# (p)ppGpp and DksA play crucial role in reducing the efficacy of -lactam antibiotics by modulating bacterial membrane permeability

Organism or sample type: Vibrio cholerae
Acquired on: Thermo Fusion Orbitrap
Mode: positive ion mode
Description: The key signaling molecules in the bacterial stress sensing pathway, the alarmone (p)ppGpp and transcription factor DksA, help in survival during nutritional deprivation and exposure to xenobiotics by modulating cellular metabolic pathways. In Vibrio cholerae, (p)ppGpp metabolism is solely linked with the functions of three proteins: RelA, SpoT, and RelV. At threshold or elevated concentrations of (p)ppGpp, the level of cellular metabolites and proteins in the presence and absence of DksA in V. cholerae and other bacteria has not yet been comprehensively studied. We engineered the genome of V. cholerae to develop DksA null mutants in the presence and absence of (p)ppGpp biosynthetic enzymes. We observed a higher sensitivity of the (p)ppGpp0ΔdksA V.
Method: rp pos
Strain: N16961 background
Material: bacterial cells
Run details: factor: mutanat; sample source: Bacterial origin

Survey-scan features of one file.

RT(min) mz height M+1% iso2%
7.93 633.1792 3.3e4 - -
7.93 575.3190 2.7e4 - -
7.93 148.9757 1.6e4 - -
7.93 141.0139 1.6e4 - -
7.93 195.0628 8.9e3 - -
7.93 137.0598 6.1e3 - -
7.93 212.0530 4.8e3 - -
7.96 155.0295 3.5e4 - -
7.96 558.8023 2.8e4 - -
7.96 207.0992 2.4e4 - -
7.96 448.2900 2.4e4 - -
7.96 271.1177 9.0e3 - -
7.96 299.1264 6.6e3 - -
7.99 443.2865 3.0e4 - -
7.99 247.0941 1.8e4 - -
7.99 378.2387 1.5e4 - -
7.99 293.0996 1.3e4 - -
7.99 225.1120 1.3e4 - -
7.99 185.1173 9.7e3 - -
7.99 179.1054 7.3e3 - -
7.99 372.1061 6.3e3 - -
7.99 221.1169 4.6e3 - -
8.02 622.0341 2.3e4 - -
8.02 543.7320 1.3e4 - -
8.02 187.0965 6.3e3 - -
8.02 226.1591 6.0e3 - -
8.02 136.1050 5.7e3 - -
8.02 158.9631 5.5e3 - -
8.02 227.1643 5.5e3 - -
8.02 126.0550 4.2e3 - -
8.05 347.2041 2.2e4 - -
8.05 533.3427 1.3e4 - -
8.05 171.1016 1.1e4 - -
8.05 621.6996 1.0e4 - -
8.05 253.1071 4.9e3 - -
8.05 153.0063 4.6e3 - -
8.08 141.0910 2.1e4 - -
8.08 148.9758 1.7e4 - -
8.08 358.2702 1.3e4 - -
8.08 302.1721 9.6e3 - -
8.08 325.2221 8.0e3 - -
8.11 289.2738 1.3e4 - -
8.11 469.0990 6.5e3 - -
8.11 192.0085 5.8e3 - -
8.11 214.0897 5.3e3 - -
8.14 299.1490 3.1e4 - -
8.14 693.3674 2.8e4 110 -
8.14 596.3061 2.1e4 - -
8.14 149.0962 1.4e4 - -
8.14 129.0545 6.8e3 - -
8.14 265.2527 5.1e3 - -
8.14 393.2978 4.6e3 - -
8.14 115.1118 4.4e3 - -
8.17 107.9669 2.2e4 - -
8.17 241.2042 1.7e4 - -
8.17 441.3073 1.3e4 - -
8.17 181.0836 1.1e4 - -
8.17 185.0803 8.8e3 - -
8.17 82.9450 7.1e3 - -
8.17 317.2436 5.4e3 - -
8.17 250.9031 5.0e3 - -
8.20 164.1046 1.8e4 - -
8.20 244.2272 1.5e4 - -
8.20 205.0835 1.4e4 - -
8.20 207.1591 5.6e3 - -
8.23 588.3028 1.7e4 - -
8.23 282.2217 1.4e4 - -
8.23 273.0733 1.2e4 - -
8.23 224.0632 4.4e3 - -
8.26 251.1853 3.3e4 - -
8.26 247.0853 2.2e4 - -
8.26 273.1672 2.1e4 - -
8.26 180.1595 2.0e4 - -
8.26 229.0505 2.0e4 - -
8.26 205.0471 1.4e4 - -
8.26 207.0685 7.6e3 - -
8.26 158.0125 5.8e3 - -
8.26 235.0941 5.5e3 - -
8.29 191.1043 2.6e4 - -
8.29 141.0910 1.7e4 - -
8.29 727.4088 1.3e4 - -
8.29 221.1167 6.5e3 - -
8.29 201.1121 6.3e3 - -
8.32 223.0940 3.1e4 - -
8.32 123.1169 3.1e4 - -
8.32 835.4413 3.0e4 - -
8.32 273.2425 1.2e4 - -
8.32 189.0886 9.9e3 - -
8.32 335.1102 7.9e3 - -
8.32 117.1023 5.8e3 - -
8.32 155.0703 5.1e3 - -
8.35 217.1435 2.6e4 - -
8.35 189.1122 1.7e4 - -
8.35 393.0833 4.9e3 - -
8.35 250.2014 4.3e3 - -
8.38 167.1066 2.0e4 - -
8.38 203.1278 1.4e4 - -
8.38 221.0784 1.0e4 - -
8.38 104.0788 7.1e3 - -
8.38 225.1483 4.9e3 - -
8.38 203.0527 4.8e3 - -
8.41 227.1254 3.5e4 - -
8.41 195.0992 2.3e4 - -
8.41 246.2428 2.0e4 - -
8.41 163.0605 1.2e4 - -
8.41 209.1173 1.1e4 - -
8.41 181.0711 1.1e4 - -
8.41 231.0992 6.4e3 - -
8.41 277.1047 6.4e3 - -
8.41 252.1887 4.4e3 - -
8.44 195.0652 2.1e4 - -
8.44 137.0296 5.5e3 - -
8.44 281.2476 5.2e3 - -
8.44 229.1799 5.2e3 - -
8.44 253.2527 4.6e3 - -
8.47 127.0347 3.9e4 - -
8.47 306.2639 2.5e4 - -
8.47 202.0331 1.8e4 - -
8.47 740.3864 1.8e4 67 -
8.47 125.9863 1.4e4 - -
8.47 229.1411 1.4e4 - -
8.47 166.0355 1.1e4 - -
8.47 121.0165 9.5e3 - -
8.47 185.0807 8.5e3 - -
8.47 116.0530 6.9e3 - -
8.47 143.9969 6.5e3 - -
8.47 151.0052 6.1e3 - -
8.47 128.0707 5.9e3 - -
8.47 256.0792 5.3e3 - -
8.47 225.1477 5.1e3 - -
8.49 130.9630 1.8e4 - -
8.49 140.9525 1.2e4 - -
8.49 84.0445 7.4e3 - -
8.49 192.0085 6.0e3 - -
8.49 169.0472 5.1e3 - -
8.52 180.0511 2.8e4 - -
8.52 103.9782 1.1e4 - -
8.52 283.1516 1.1e4 - -
8.52 249.1098 9.6e3 - -
8.52 243.0991 8.8e3 - -
8.52 199.1328 7.9e3 - -
8.52 221.1167 7.9e3 - -
8.52 136.1050 6.2e3 - -
8.52 203.1642 5.5e3 - -
8.52 153.0527 5.1e3 - -
8.52 102.0093 5.0e3 - -
8.52 127.0390 5.0e3 - -
8.52 161.9696 4.7e3 - -
8.55 683.3687 1.8e4 - -
8.55 405.2460 1.8e4 - -
8.55 317.1360 1.0e4 - -
8.55 165.0909 1.0e4 - -
8.55 383.2641 7.8e3 - -
8.55 289.1047 6.3e3 - -
8.55 116.0166 6.3e3 - -
8.55 143.9591 6.2e3 - -
8.55 177.0892 6.1e3 - -
8.55 154.9647 5.2e3 - -
8.55 201.1122 4.5e3 - -
8.58 101.0962 3.6e4 - -
8.58 471.1262 1.9e4 - -
8.58 178.9638 6.4e3 - -
8.61 104.9635 2.1e4 - -
8.61 655.8548 2.0e4 - -
8.61 175.0754 1.9e4 - -
8.61 251.1251 1.8e4 - -
8.61 154.9557 1.5e4 - -
8.61 235.0962 1.0e4 - -
8.61 171.1014 8.9e3 - -
8.61 142.9494 7.5e3 - -
8.61 291.1203 6.6e3 - -
8.64 141.9587 3.2e4 - -
8.64 136.9896 2.6e4 - -
8.64 144.1383 1.7e4 - -
8.64 191.9720 1.4e4 - -
8.64 151.0452 1.1e4 - -
8.64 275.0890 9.9e3 - -
8.64 159.9823 9.8e3 - -
8.64 207.1368 6.5e3 - -
8.67 217.1198 1.8e4 - -
8.67 277.2651 9.9e3 - -
8.67 255.1228 6.9e3 - -
8.67 479.1434 5.9e3 - -
8.67 136.9542 5.0e3 - -
8.67 159.0652 4.7e3 - -
8.67 165.9873 4.3e3 - -
8.70 145.1223 3.5e4 - -
8.70 241.0294 1.5e4 - -
8.70 781.1653 1.4e4 - -
8.70 219.0473 1.4e4 - -
8.70 197.1148 1.1e4 - -
8.70 757.1876 1.1e4 - -
8.70 195.1016 7.1e3 - -
8.73 309.2272 1.4e4 - -
8.73 251.1643 1.2e4 - -
8.73 331.2092 1.1e4 - -
8.73 175.1114 7.3e3 - -
8.73 142.0350 7.0e3 - -
8.73 227.1276 5.4e3 - -
8.76 203.1067 3.4e4 - -
